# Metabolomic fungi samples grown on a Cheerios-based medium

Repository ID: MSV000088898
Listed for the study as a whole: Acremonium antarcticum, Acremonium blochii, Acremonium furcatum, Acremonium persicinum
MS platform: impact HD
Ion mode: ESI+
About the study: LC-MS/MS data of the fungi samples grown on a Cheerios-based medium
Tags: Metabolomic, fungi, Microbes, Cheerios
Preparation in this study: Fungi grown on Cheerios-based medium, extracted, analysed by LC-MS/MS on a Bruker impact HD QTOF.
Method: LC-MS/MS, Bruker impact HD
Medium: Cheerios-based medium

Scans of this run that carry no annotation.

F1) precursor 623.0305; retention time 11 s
• pic 623.0324 / 100
• pic 558.0142 / 25
• pic 540.0032 / 79
• pic 477.9892 / 28
• pic 475.9959 / 11
• pic 455.9905 / 9
• pic 415.9739 / 13
• pic 413.9724 / 10
• pic 393.9671 / 11
• pic 351.9602 / 7

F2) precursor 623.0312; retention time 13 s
• pic 623.0320 / 100
• pic 558.0179 / 27
• pic 541.0131 / 9
• pic 540.0063 / 84
• pic 477.9895 / 45
• pic 475.9957 / 19
• pic 455.9864 / 19
• pic 413.9721 / 18
• pic 393.9651 / 18
• pic 352.9408 / 10

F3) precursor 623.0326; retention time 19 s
• pic 623.0308 / 100
• pic 558.0168 / 30
• pic 540.0060 / 79
• pic 477.9909 / 32
• pic 475.9916 / 14
• pic 455.9822 / 12
• pic 415.9712 / 11
• pic 413.9697 / 9
• pic 393.9679 / 14
• pic 351.9635 / 8

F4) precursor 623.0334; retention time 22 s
• pic 623.0323 / 100
• pic 558.0157 / 19
• pic 540.9987 / 14
• pic 540.0040 / 81
• pic 477.9898 / 41
• pic 475.9987 / 20
• pic 455.9922 / 13
• pic 415.9785 / 13
• pic 413.9756 / 15
• pic 393.9656 / 13

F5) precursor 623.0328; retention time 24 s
• pic 623.0309 / 100
• pic 558.0186 / 27
• pic 541.0153 / 11
• pic 540.0046 / 75
• pic 477.9881 / 27
• pic 475.9915 / 18
• pic 455.9814 / 12
• pic 415.9728 / 10
• pic 413.9829 / 17
• pic 393.9709 / 9

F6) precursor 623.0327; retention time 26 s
• pic 623.0336 / 100
• pic 558.0151 / 28
• pic 541.0104 / 10
• pic 540.0067 / 77
• pic 477.9866 / 30
• pic 475.9913 / 19
• pic 455.9828 / 15
• pic 415.9688 / 14
• pic 393.9682 / 22
• pic 331.9511 / 12

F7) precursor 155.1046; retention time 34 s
• pic 139.0613 / 31
• pic 125.0412 / 13
• pic 124.0376 / 100
• pic 122.0568 / 10
• pic 107.0373 / 9
• pic 96.0429 / 11
• pic 91.0513 / 7
• pic 90.9498 / 9
• pic 79.0175 / 6
• pic 63.0040 / 9

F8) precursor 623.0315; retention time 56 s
• pic 623.0320 / 100
• pic 558.0138 / 18
• pic 540.0060 / 98
• pic 477.9872 / 37
• pic 475.9945 / 21
• pic 455.9876 / 19
• pic 415.9674 / 11
• pic 413.9726 / 14
• pic 393.9688 / 11
• pic 331.9531 / 12

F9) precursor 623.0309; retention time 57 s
• pic 623.0297 / 100
• pic 558.0152 / 25
• pic 541.0076 / 7
• pic 540.0048 / 86
• pic 477.9859 / 37
• pic 475.9897 / 20
• pic 455.9856 / 14
• pic 415.9742 / 14
• pic 393.9713 / 12
• pic 351.9576 / 13

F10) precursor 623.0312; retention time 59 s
• pic 623.0327 / 100
• pic 558.0174 / 23
• pic 540.0040 / 80
• pic 477.9893 / 31
• pic 475.9915 / 25
• pic 455.9887 / 18
• pic 415.9710 / 12
• pic 413.9788 / 12
• pic 393.9691 / 20
• pic 289.9406 / 9

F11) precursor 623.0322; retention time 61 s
• pic 623.0326 / 100
• pic 558.0133 / 22
• pic 540.0062 / 73
• pic 477.9893 / 45
• pic 475.9905 / 22
• pic 455.9874 / 11
• pic 415.9706 / 15
• pic 413.9760 / 11
• pic 393.9703 / 16
• pic 331.9502 / 10

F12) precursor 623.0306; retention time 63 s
• pic 623.0306 / 100
• pic 558.0132 / 39
• pic 541.0094 / 10
• pic 540.0043 / 83
• pic 477.9905 / 37
• pic 455.9886 / 12
• pic 415.9748 / 8
• pic 413.9734 / 9
• pic 393.9694 / 23
• pic 331.9543 / 11

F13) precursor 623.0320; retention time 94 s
• pic 623.0310 / 100
• pic 558.0179 / 23
• pic 541.0084 / 7
• pic 540.0060 / 74
• pic 477.9867 / 31
• pic 475.9944 / 18
• pic 455.9852 / 9
• pic 415.9729 / 7
• pic 413.9750 / 10
• pic 393.9689 / 14

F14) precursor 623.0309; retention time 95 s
• pic 623.0311 / 100
• pic 558.0137 / 25
• pic 540.0048 / 69
• pic 477.9891 / 24
• pic 475.9904 / 17
• pic 455.9809 / 12
• pic 415.9754 / 13
• pic 413.9778 / 18
• pic 393.9701 / 16
• pic 351.9624 / 8

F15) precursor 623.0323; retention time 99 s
• pic 623.0323 / 100
• pic 558.0207 / 50
• pic 541.0095 / 20
• pic 540.0067 / 94
• pic 477.9873 / 50
• pic 475.9907 / 20
• pic 455.9904 / 12
• pic 413.9767 / 19
• pic 393.9698 / 25
• pic 331.9569 / 10

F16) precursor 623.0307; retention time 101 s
• pic 623.0304 / 100
• pic 558.0168 / 31
• pic 541.0105 / 13
• pic 540.0090 / 88
• pic 477.9863 / 45
• pic 475.9933 / 22
• pic 455.9890 / 24
• pic 415.9747 / 15
• pic 393.9713 / 27
• pic 331.9568 / 15

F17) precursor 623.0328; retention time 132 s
• pic 623.0310 / 100
• pic 558.0175 / 28
• pic 540.0034 / 82
• pic 477.9877 / 29
• pic 475.9941 / 24
• pic 455.9868 / 14
• pic 415.9734 / 11
• pic 413.9769 / 11
• pic 393.9698 / 14
• pic 291.9422 / 9

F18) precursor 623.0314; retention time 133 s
• pic 623.0315 / 100
• pic 558.0209 / 24
• pic 541.0153 / 13
• pic 540.0040 / 72
• pic 477.9910 / 25
• pic 475.9948 / 14
• pic 455.9863 / 8
• pic 415.9693 / 9
• pic 413.9801 / 19
• pic 393.9728 / 12

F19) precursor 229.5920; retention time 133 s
• pic 200.0770 / 5
• pic 150.0905 / 11
• pic 137.0607 / 8
• pic 136.0602 / 100
• pic 127.0702 / 4
• pic 123.0809 / 5
• pic 121.0648 / 4
• pic 119.0340 / 5
• pic 118.0651 / 11
• pic 105.0703 / 4

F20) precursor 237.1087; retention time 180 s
• pic 235.0954 / 8
• pic 217.0846 / 10
• pic 192.0726 / 15
• pic 191.0692 / 100
• pic 176.0459 / 4
• pic 151.0378 / 14
• pic 135.0788 / 6

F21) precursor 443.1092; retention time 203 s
• pic 443.1089 / 100
• pic 440.1338 / 5
• pic 426.1011 / 7
• pic 425.0981 / 23
• pic 329.0381 / 10
• pic 294.0823 / 14
• pic 293.0756 / 49
• pic 290.1031 / 10
• pic 276.0690 / 6
• pic 275.0655 / 20

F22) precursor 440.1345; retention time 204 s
• pic 440.1329 / 24
• pic 425.0969 / 30
• pic 329.0401 / 22
• pic 311.0337 / 10
• pic 294.0803 / 14
• pic 293.0766 / 100
• pic 290.0995 / 37
• pic 275.0660 / 35
• pic 259.0610 / 32
• pic 217.0470 / 11

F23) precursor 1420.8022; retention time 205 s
• pic 518.1163 / 3
• pic 517.1125 / 10
• pic 260.0627 / 15
• pic 259.0592 / 100

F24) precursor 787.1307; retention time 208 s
• pic 531.0854 / 6
• pic 530.0804 / 28
• pic 529.0774 / 100
• pic 488.0709 / 23
• pic 487.0664 / 92
• pic 469.0569 / 7
• pic 446.0590 / 13
• pic 445.0554 / 41
• pic 427.0422 / 6
• pic 259.0595 / 16

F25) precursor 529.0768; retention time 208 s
• pic 529.0771 / 9
• pic 488.0698 / 15
• pic 487.0667 / 45
• pic 459.0713 / 10
• pic 446.0589 / 28
• pic 445.0555 / 100
• pic 428.0467 / 17
• pic 427.0446 / 61
• pic 418.0642 / 9
• pic 417.0602 / 30

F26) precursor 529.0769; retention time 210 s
• pic 488.0695 / 11
• pic 487.0649 / 42
• pic 469.0551 / 9
• pic 459.0723 / 11
• pic 446.0586 / 31
• pic 445.0555 / 100
• pic 428.0492 / 17
• pic 427.0443 / 64
• pic 418.0635 / 10
• pic 417.0609 / 32

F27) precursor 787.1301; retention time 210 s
• pic 530.0811 / 25
• pic 529.0763 / 100
• pic 489.0700 / 7
• pic 488.0694 / 25
• pic 487.0662 / 87
• pic 469.0590 / 7
• pic 446.0581 / 8
• pic 445.0545 / 43
• pic 427.0403 / 5
• pic 259.0595 / 18

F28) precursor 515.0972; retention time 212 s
• pic 515.0996 / 27
• pic 475.0926 / 5
• pic 474.0887 / 26
• pic 473.0872 / 100
• pic 432.0768 / 6
• pic 431.0757 / 26
• pic 315.0309 / 3
• pic 259.0592 / 29
• pic 217.0474 / 11

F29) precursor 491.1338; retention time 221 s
• pic 491.1348 / 13
• pic 463.1418 / 12
• pic 445.1292 / 21
• pic 353.0994 / 25
• pic 352.0923 / 100
• pic 351.0869 / 7
• pic 338.0760 / 8
• pic 337.0727 / 15
• pic 335.0847 / 17
• pic 334.0829 / 50

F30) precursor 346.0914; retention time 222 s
• pic 287.0788 / 27
• pic 286.0668 / 35
• pic 285.0431 / 20
• pic 273.0727 / 30
• pic 272.0548 / 100
• pic 258.0515 / 54
• pic 257.0450 / 27
• pic 243.0484 / 14
• pic 229.0482 / 30
• pic 201.0524 / 26

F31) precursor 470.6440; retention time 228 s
• pic 353.0647 / 24
• pic 326.0729 / 9
• pic 325.0682 / 16
• pic 324.0631 / 14
• pic 260.0636 / 18
• pic 259.0597 / 100
• pic 217.0489 / 48
• pic 209.0768 / 9
• pic 150.0889 / 42
• pic 136.0603 / 70

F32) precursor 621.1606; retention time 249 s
• pic 558.0184 / 29
• pic 557.1119 / 40
• pic 540.0039 / 86
• pic 515.0985 / 50
• pic 465.0829 / 38
• pic 433.0562 / 65
• pic 423.0706 / 53
• pic 391.0466 / 81
• pic 365.0648 / 70
• pic 151.0372 / 100

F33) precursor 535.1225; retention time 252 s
• pic 475.1016 / 21
• pic 462.0897 / 31
• pic 461.0853 / 100
• pic 444.0778 / 15
• pic 443.0710 / 27
• pic 435.1087 / 30
• pic 417.0994 / 48
• pic 399.0871 / 45
• pic 347.0883 / 15
• pic 120.0425 / 20

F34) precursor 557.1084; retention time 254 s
• pic 557.1056 / 15
• pic 527.0917 / 14
• pic 526.0880 / 30
• pic 525.0829 / 100
• pic 484.0804 / 22
• pic 483.0706 / 74
• pic 197.0817 / 7
• pic 195.0979 / 7
• pic 123.0796 / 7
• pic 123.0379 / 8

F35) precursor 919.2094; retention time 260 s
• pic 764.1300 / 51
• pic 763.1313 / 100
• pic 732.1134 / 31
• pic 731.1025 / 37
• pic 705.1240 / 28
• pic 515.0942 / 43
• pic 391.0418 / 27
• pic 367.0428 / 24
• pic 341.0667 / 88
• pic 151.0379 / 60

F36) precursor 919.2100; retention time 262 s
• pic 764.1346 / 32
• pic 763.1328 / 100
• pic 732.1068 / 24
• pic 731.1039 / 34
• pic 515.1000 / 29
• pic 391.0430 / 33
• pic 367.0435 / 30
• pic 341.0642 / 61
• pic 259.0236 / 21
• pic 151.0377 / 29

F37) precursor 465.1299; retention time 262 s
• pic 335.1835 / 9
• pic 295.1161 / 9
• pic 221.1160 / 10
• pic 179.0631 / 11
• pic 154.0778 / 10
• pic 153.0778 / 100
• pic 152.0707 / 27
• pic 138.0541 / 28
• pic 124.0732 / 13
• pic 123.0396 / 9

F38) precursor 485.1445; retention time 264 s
• pic 408.1200 / 4
• pic 407.1133 / 18
• pic 371.0769 / 5
• pic 362.0932 / 16
• pic 361.0922 / 100
• pic 346.0686 / 13
• pic 331.0432 / 17
• pic 151.0395 / 11
• pic 137.0567 / 4
• pic 123.0413 / 6

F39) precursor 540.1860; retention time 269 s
• pic 448.1385 / 35
• pic 366.0957 / 27
• pic 356.1135 / 12
• pic 325.0883 / 21
• pic 324.0858 / 100
• pic 193.0853 / 35
• pic 161.0576 / 12
• pic 151.0741 / 85
• pic 133.0633 / 25
• pic 121.0627 / 14

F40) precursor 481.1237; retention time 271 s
• pic 437.1371 / 15
• pic 237.1099 / 12
• pic 153.0769 / 100
• pic 152.0688 / 50
• pic 138.0538 / 47
• pic 137.0568 / 12
• pic 124.0739 / 50
• pic 122.0606 / 15
• pic 109.0544 / 17
• pic 93.0577 / 17

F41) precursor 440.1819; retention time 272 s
• pic 438.1951 / 44
• pic 437.1920 / 76
• pic 275.1076 / 12
• pic 274.1067 / 100
• pic 251.1230 / 8
• pic 246.1130 / 18
• pic 204.0655 / 16
• pic 192.0661 / 19
• pic 137.0971 / 10
• pic 123.0403 / 11

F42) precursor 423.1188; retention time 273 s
• pic 228.0282 / 6
• pic 204.0285 / 3
• pic 186.0179 / 4
• pic 154.0823 / 15
• pic 153.0772 / 100
• pic 152.0696 / 6
• pic 139.0591 / 5
• pic 138.0534 / 37
• pic 124.0744 / 5
• pic 110.0581 / 3

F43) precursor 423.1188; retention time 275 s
• pic 228.0278 / 5
• pic 204.0268 / 4
• pic 186.0170 / 5
• pic 154.0828 / 14
• pic 153.0772 / 100
• pic 152.0693 / 7
• pic 139.0585 / 4
• pic 138.0539 / 48
• pic 124.0736 / 6

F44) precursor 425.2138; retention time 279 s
• pic 237.1095 / 19
• pic 186.0172 / 13
• pic 154.0821 / 22
• pic 153.0776 / 100
• pic 139.0754 / 10
• pic 138.0539 / 47
• pic 137.0542 / 11
• pic 124.0768 / 10
• pic 123.0770 / 13
• pic 123.0380 / 14

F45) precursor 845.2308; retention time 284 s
• pic 425.1240 / 4
• pic 424.1230 / 22
• pic 423.1186 / 100
• pic 270.0388 / 5
• pic 154.0816 / 5
• pic 153.0772 / 48
• pic 152.0695 / 31
• pic 124.0741 / 4

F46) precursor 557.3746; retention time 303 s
• pic 557.3749 / 100
• pic 539.3638 / 1
• pic 417.2176 / 1
• pic 237.1094 / 1
• pic 137.0572 / 1
• pic 123.0398 / 1

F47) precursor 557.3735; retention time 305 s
• pic 557.3748 / 100
• pic 407.2336 / 3
• pic 311.1452 / 2
• pic 267.1208 / 3
• pic 209.0786 / 3
• pic 197.0761 / 2
• pic 195.0994 / 3
• pic 179.1077 / 3
• pic 123.0794 / 6
• pic 123.0414 / 4

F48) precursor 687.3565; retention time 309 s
• pic 687.3580 / 100
• pic 399.2041 / 15
• pic 313.1624 / 12
• pic 311.1469 / 15
• pic 223.0926 / 14
• pic 209.0769 / 17
• pic 197.0773 / 19
• pic 195.0972 / 19
• pic 137.0560 / 24
• pic 123.0410 / 23

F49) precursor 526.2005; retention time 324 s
• pic 526.1976 / 5
• pic 441.1801 / 9
• pic 440.1798 / 27
• pic 439.1868 / 31
• pic 438.1830 / 100
• pic 394.1210 / 4
• pic 323.1472 / 4
• pic 209.0769 / 4
• pic 193.0824 / 4
• pic 123.0416 / 4

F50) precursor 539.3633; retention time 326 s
• pic 539.3643 / 100
• pic 299.1279 / 6
• pic 295.1506 / 7
• pic 271.0568 / 10
• pic 237.1093 / 5
• pic 229.0491 / 10
• pic 223.0959 / 8
• pic 137.0559 / 4
• pic 123.0789 / 6
• pic 123.0406 / 9

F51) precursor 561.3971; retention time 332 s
• pic 561.3961 / 100
• pic 335.1795 / 3
• pic 329.1560 / 4
• pic 223.0919 / 3
• pic 209.0763 / 4
• pic 183.0633 / 3
• pic 181.0820 / 3
• pic 125.0575 / 3
• pic 123.0796 / 6
• pic 97.0629 / 5

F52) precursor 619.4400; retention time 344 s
• pic 619.4399 / 100
• pic 558.0151 / 2
• pic 540.0070 / 6
• pic 477.9866 / 2
• pic 393.9662 / 1
• pic 329.1555 / 3
• pic 209.0750 / 2
• pic 197.0793 / 1
• pic 181.0805 / 1
• pic 123.0405 / 2

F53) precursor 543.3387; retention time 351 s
• pic 543.3429 / 100
• pic 411.2998 / 18
• pic 407.2433 / 46
• pic 334.2730 / 20
• pic 322.1863 / 21
• pic 209.0758 / 18
• pic 195.1000 / 19
• pic 181.0818 / 17
• pic 149.0730 / 44
• pic 123.0414 / 19

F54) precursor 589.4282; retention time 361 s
• pic 589.4267 / 100
• pic 587.4256 / 10
• pic 329.1564 / 9
• pic 322.1667 / 8
• pic 271.1136 / 9
• pic 197.0779 / 12
• pic 195.0988 / 12
• pic 181.0799 / 10
• pic 137.0567 / 11
• pic 123.0401 / 22

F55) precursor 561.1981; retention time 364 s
• pic 559.3854 / 6
• pic 154.0794 / 8
• pic 153.0769 / 100
• pic 152.0689 / 98
• pic 138.0531 / 20
• pic 125.0581 / 6
• pic 124.0742 / 56
• pic 122.0599 / 6
• pic 109.0507 / 9
• pic 93.0565 / 8

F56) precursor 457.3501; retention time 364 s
• pic 457.3492 / 100
• pic 255.1236 / 10
• pic 253.1373 / 8
• pic 209.0779 / 13
• pic 195.0991 / 8
• pic 183.0610 / 9
• pic 181.0830 / 8
• pic 137.0570 / 8
• pic 123.0402 / 17
• pic 121.0620 / 9

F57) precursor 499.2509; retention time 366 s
• pic 309.1654 / 39
• pic 267.1219 / 40
• pic 255.1178 / 42
• pic 253.1058 / 40
• pic 237.1095 / 39
• pic 209.0781 / 39
• pic 181.0828 / 100
• pic 179.0636 / 31
• pic 137.0556 / 48
• pic 123.0396 / 53

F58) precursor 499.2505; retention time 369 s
• pic 369.1860 / 45
• pic 255.1198 / 61
• pic 237.1088 / 74
• pic 235.1297 / 52
• pic 223.0941 / 51
• pic 209.0792 / 61
• pic 197.0733 / 44
• pic 193.0819 / 47
• pic 181.0818 / 100
• pic 123.0392 / 96

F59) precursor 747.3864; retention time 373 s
• pic 747.3913 / 17
• pic 354.0685 / 20
• pic 353.0644 / 100
• pic 269.1330 / 16
• pic 255.1203 / 26
• pic 237.1071 / 14
• pic 197.0786 / 20
• pic 193.0835 / 15
• pic 137.0573 / 16
• pic 123.0408 / 25

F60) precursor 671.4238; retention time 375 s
• pic 671.4243 / 100
• pic 615.3627 / 4
• pic 408.2428 / 8
• pic 407.2399 / 39
• pic 361.2155 / 10
• pic 360.2139 / 36
• pic 209.0768 / 4
• pic 181.0815 / 3
• pic 137.0544 / 4
• pic 123.0413 / 5

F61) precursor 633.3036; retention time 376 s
• pic 633.3036 / 33
• pic 373.0769 / 3
• pic 372.0767 / 21
• pic 371.0737 / 100
• pic 354.0639 / 3
• pic 353.0630 / 18
• pic 326.0704 / 15
• pic 325.0670 / 89
• pic 294.0488 / 13

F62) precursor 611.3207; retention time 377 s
• pic 331.0811 / 19
• pic 300.0553 / 14
• pic 299.0545 / 100
• pic 288.0938 / 17
• pic 287.0900 / 100
• pic 273.0704 / 12
• pic 272.0660 / 62
• pic 271.0598 / 12
• pic 251.1245 / 9
• pic 123.0404 / 12

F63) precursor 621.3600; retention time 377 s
• pic 621.3598 / 100
• pic 619.4424 / 18
• pic 619.3871 / 9
• pic 540.0007 / 29
• pic 521.3043 / 13
• pic 477.9900 / 18
• pic 351.1761 / 9
• pic 337.1604 / 9
• pic 295.1520 / 9
• pic 123.0398 / 14

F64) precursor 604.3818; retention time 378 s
• pic 604.3818 / 100
• pic 602.3664 / 30
• pic 549.3220 / 3
• pic 548.3188 / 9
• pic 547.3102 / 1
• pic 546.3036 / 3
• pic 474.2453 / 1

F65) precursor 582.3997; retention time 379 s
• pic 322.1268 / 46
• pic 304.1183 / 35
• pic 302.1009 / 42
• pic 294.1337 / 24
• pic 276.1225 / 66
• pic 232.1329 / 70
• pic 230.1166 / 100
• pic 204.1368 / 21
• pic 179.0326 / 27
• pic 169.0485 / 19

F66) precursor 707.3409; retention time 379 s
• pic 707.3424 / 56
• pic 353.0621 / 15
• pic 326.0731 / 20
• pic 325.0676 / 100
• pic 209.0751 / 15
• pic 197.0783 / 22
• pic 195.0986 / 24
• pic 181.0813 / 21
• pic 137.0557 / 24
• pic 123.0397 / 35

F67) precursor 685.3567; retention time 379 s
• pic 329.1550 / 34
• pic 299.0584 / 55
• pic 287.0910 / 69
• pic 272.0671 / 30
• pic 237.1076 / 42
• pic 209.0783 / 53
• pic 197.0772 / 28
• pic 181.0822 / 56
• pic 137.0566 / 47
• pic 123.0399 / 100

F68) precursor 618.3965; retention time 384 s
• pic 618.3966 / 100
• pic 616.3821 / 35
• pic 563.3395 / 2
• pic 562.3327 / 8
• pic 560.3189 / 3
• pic 329.1589 / 2
• pic 221.1166 / 2
• pic 197.0774 / 2
• pic 179.1024 / 2
• pic 123.0387 / 3

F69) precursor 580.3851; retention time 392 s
• pic 580.3835 / 100
• pic 524.3192 / 18
• pic 478.3203 / 30
• pic 404.2444 / 28
• pic 339.1407 / 19
• pic 330.1689 / 23
• pic 221.1126 / 19
• pic 209.0772 / 20
• pic 137.0560 / 24
• pic 123.0394 / 32

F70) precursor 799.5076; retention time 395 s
• pic 799.5089 / 100
• pic 664.4136 / 7
• pic 663.4085 / 14
• pic 489.3019 / 8
• pic 488.2980 / 31
• pic 408.2458 / 10
• pic 407.2403 / 34
• pic 279.1546 / 10
• pic 209.0768 / 4
• pic 123.0403 / 4

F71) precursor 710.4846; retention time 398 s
• pic 404.2052 / 25
• pic 386.1960 / 44
• pic 376.1389 / 98
• pic 358.1285 / 25
• pic 348.1435 / 65
• pic 330.1332 / 100
• pic 312.1225 / 23
• pic 302.1379 / 61
• pic 286.1431 / 36
• pic 284.1270 / 63

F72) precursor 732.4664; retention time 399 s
• pic 732.4664 / 100
• pic 730.4510 / 46
• pic 677.4077 / 3
• pic 676.4025 / 7
• pic 674.3878 / 3

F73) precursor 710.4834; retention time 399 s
• pic 386.1964 / 77
• pic 376.1400 / 59
• pic 374.1227 / 50
• pic 358.2018 / 50
• pic 348.1409 / 33
• pic 330.1322 / 71
• pic 302.1368 / 54
• pic 284.1266 / 100
• pic 256.1315 / 35
• pic 123.0406 / 30

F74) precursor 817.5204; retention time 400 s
• pic 817.5205 / 100
• pic 385.1833 / 5
• pic 269.1348 / 5
• pic 253.0994 / 5
• pic 251.1226 / 5
• pic 237.1083 / 8
• pic 235.1305 / 5
• pic 209.0815 / 5
• pic 137.0565 / 8
• pic 123.0406 / 11

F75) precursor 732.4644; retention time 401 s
• pic 732.4653 / 100
• pic 730.4539 / 25
• pic 676.4010 / 7
• pic 385.1823 / 5
• pic 255.1201 / 5
• pic 209.0773 / 6
• pic 197.0771 / 6
• pic 181.0843 / 6
• pic 137.0562 / 9
• pic 123.0404 / 6

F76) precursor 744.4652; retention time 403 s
• pic 744.4658 / 100
• pic 690.4185 / 3
• pic 689.4004 / 2
• pic 688.4060 / 5
• pic 385.1797 / 2
• pic 329.1607 / 1
• pic 255.1195 / 2
• pic 197.0757 / 1
• pic 137.0570 / 1
• pic 123.0413 / 2

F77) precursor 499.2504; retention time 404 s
• pic 295.1522 / 52
• pic 255.1172 / 51
• pic 237.1091 / 66
• pic 209.0760 / 67
• pic 195.0961 / 63
• pic 181.0814 / 83
• pic 179.1038 / 52
• pic 179.0666 / 61
• pic 137.0562 / 59
• pic 123.0405 / 100

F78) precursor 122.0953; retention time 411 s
• pic 122.0956 / 100
• pic 120.0785 / 11
• pic 107.0712 / 18
• pic 106.0639 / 23
• pic 105.0447 / 6
• pic 95.0489 / 4
• pic 92.0470 / 2
• pic 81.0682 / 4
• pic 79.0537 / 14
• pic 77.0376 / 9

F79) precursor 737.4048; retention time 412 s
• pic 375.3034 / 7
• pic 344.0842 / 12
• pic 343.0809 / 65
• pic 299.0456 / 4
• pic 298.0414 / 20
• pic 297.0388 / 100
• pic 217.0489 / 12
• pic 123.0409 / 4

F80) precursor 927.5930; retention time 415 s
• pic 927.5945 / 100
• pic 663.4026 / 7
• pic 617.3847 / 5
• pic 616.3829 / 16
• pic 408.2403 / 7
• pic 407.2414 / 22
• pic 279.1543 / 7
• pic 219.1209 / 7
• pic 151.0714 / 5
• pic 123.0409 / 5

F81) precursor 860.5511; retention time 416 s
• pic 860.5506 / 100
• pic 858.5347 / 8
• pic 805.4927 / 1
• pic 804.4867 / 3

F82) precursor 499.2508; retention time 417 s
• pic 267.1179 / 47
• pic 255.1195 / 63
• pic 237.1098 / 81
• pic 209.0775 / 49
• pic 195.0984 / 66
• pic 193.0835 / 45
• pic 181.0822 / 100
• pic 179.0665 / 45
• pic 137.0560 / 64
• pic 123.0398 / 83

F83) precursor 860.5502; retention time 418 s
• pic 860.5501 / 100
• pic 858.5346 / 38
• pic 805.4900 / 2
• pic 804.4886 / 3
• pic 802.4719 / 1

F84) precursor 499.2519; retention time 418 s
• pic 295.1495 / 34
• pic 267.1191 / 28
• pic 255.1191 / 35
• pic 237.1094 / 46
• pic 235.1300 / 38
• pic 209.0774 / 30
• pic 181.0812 / 50
• pic 179.1039 / 32
• pic 137.0565 / 39
• pic 123.0406 / 100

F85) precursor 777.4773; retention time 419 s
• pic 777.4772 / 100
• pic 775.3782 / 4
• pic 724.4362 / 4
• pic 723.4277 / 14
• pic 721.4138 / 5
• pic 255.1200 / 5
• pic 197.0780 / 4
• pic 195.0987 / 3
• pic 181.0813 / 4
• pic 123.0401 / 5

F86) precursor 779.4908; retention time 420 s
• pic 779.4915 / 100
• pic 777.4762 / 43
• pic 724.4365 / 2
• pic 723.4279 / 5
• pic 721.4098 / 2
• pic 123.0398 / 1

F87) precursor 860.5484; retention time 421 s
• pic 860.5490 / 100
• pic 858.5324 / 9
• pic 443.2236 / 3
• pic 329.1571 / 3
• pic 267.1174 / 3
• pic 237.1093 / 3
• pic 209.0777 / 4
• pic 181.0835 / 3
• pic 137.0567 / 4
• pic 123.0391 / 4

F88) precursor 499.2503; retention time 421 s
• pic 295.1506 / 39
• pic 251.1244 / 39
• pic 237.1087 / 52
• pic 209.0761 / 33
• pic 197.0778 / 37
• pic 195.0977 / 41
• pic 181.0832 / 56
• pic 179.0685 / 33
• pic 137.0557 / 38
• pic 123.0402 / 100

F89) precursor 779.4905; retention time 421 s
• pic 779.4912 / 100
• pic 777.4778 / 59
• pic 723.4303 / 4
• pic 721.4117 / 4

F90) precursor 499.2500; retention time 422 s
• pic 295.1517 / 29
• pic 255.1205 / 41
• pic 253.1024 / 27
• pic 237.1091 / 74
• pic 209.0786 / 45
• pic 197.0764 / 30
• pic 195.0988 / 41
• pic 181.0823 / 72
• pic 137.0563 / 53
• pic 123.0402 / 100

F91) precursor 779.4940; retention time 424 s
• pic 779.4941 / 100
• pic 777.4769 / 10
• pic 723.4335 / 3
• pic 397.1823 / 2
• pic 329.1563 / 2
• pic 255.1200 / 5
• pic 253.1047 / 2
• pic 223.0945 / 2
• pic 181.0812 / 2
• pic 123.0405 / 3

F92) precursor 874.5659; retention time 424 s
• pic 874.5667 / 99
• pic 872.5503 / 100
• pic 816.4913 / 4
• pic 137.0558 / 3
• pic 123.0410 / 4

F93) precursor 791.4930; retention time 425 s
• pic 791.4931 / 100
• pic 736.4340 / 2
• pic 735.4297 / 4
• pic 661.3562 / 1

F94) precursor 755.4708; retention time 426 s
• pic 755.4719 / 100
• pic 753.4589 / 3
• pic 699.4066 / 3
• pic 397.1885 / 3
• pic 255.1183 / 4
• pic 237.1067 / 3
• pic 209.0764 / 3
• pic 181.0832 / 3
• pic 137.0560 / 3
• pic 123.0409 / 4

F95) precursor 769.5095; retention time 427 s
• pic 445.2221 / 62
• pic 389.1598 / 69
• pic 379.1040 / 51
• pic 371.1487 / 28
• pic 361.0928 / 26
• pic 351.1084 / 54
• pic 343.1526 / 23
• pic 333.0967 / 100
• pic 315.0869 / 70
• pic 287.0910 / 39

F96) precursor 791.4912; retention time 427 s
• pic 791.4916 / 100
• pic 736.4301 / 2
• pic 735.4292 / 5
• pic 679.3709 / 1
• pic 661.3541 / 1
• pic 123.0395 / 1

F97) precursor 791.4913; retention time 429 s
• pic 791.4917 / 100
• pic 737.4368 / 1
• pic 736.4346 / 2
• pic 735.4289 / 5
• pic 661.3548 / 1

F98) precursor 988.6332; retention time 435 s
• pic 988.6322 / 100
• pic 986.6174 / 10
• pic 933.5652 / 1
• pic 932.5762 / 1
• pic 337.1660 / 1
• pic 267.1213 / 1
• pic 223.0928 / 1
• pic 193.0810 / 1
• pic 181.0813 / 1
• pic 123.0410 / 1

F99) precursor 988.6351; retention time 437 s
• pic 988.6357 / 100
• pic 986.6158 / 19
• pic 986.5087 / 1
• pic 933.5682 / 1
• pic 932.5618 / 1
• pic 930.5522 / 1
• pic 253.1021 / 1
• pic 197.0763 / 1
• pic 195.0995 / 1
• pic 123.0406 / 1

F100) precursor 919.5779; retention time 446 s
• pic 919.5778 / 100
• pic 864.5184 / 1
• pic 863.5146 / 2
• pic 311.1442 / 1
• pic 281.1347 / 1
• pic 237.1114 / 1
• pic 209.0789 / 1
• pic 197.0764 / 1
• pic 181.0824 / 1
• pic 123.0393 / 1
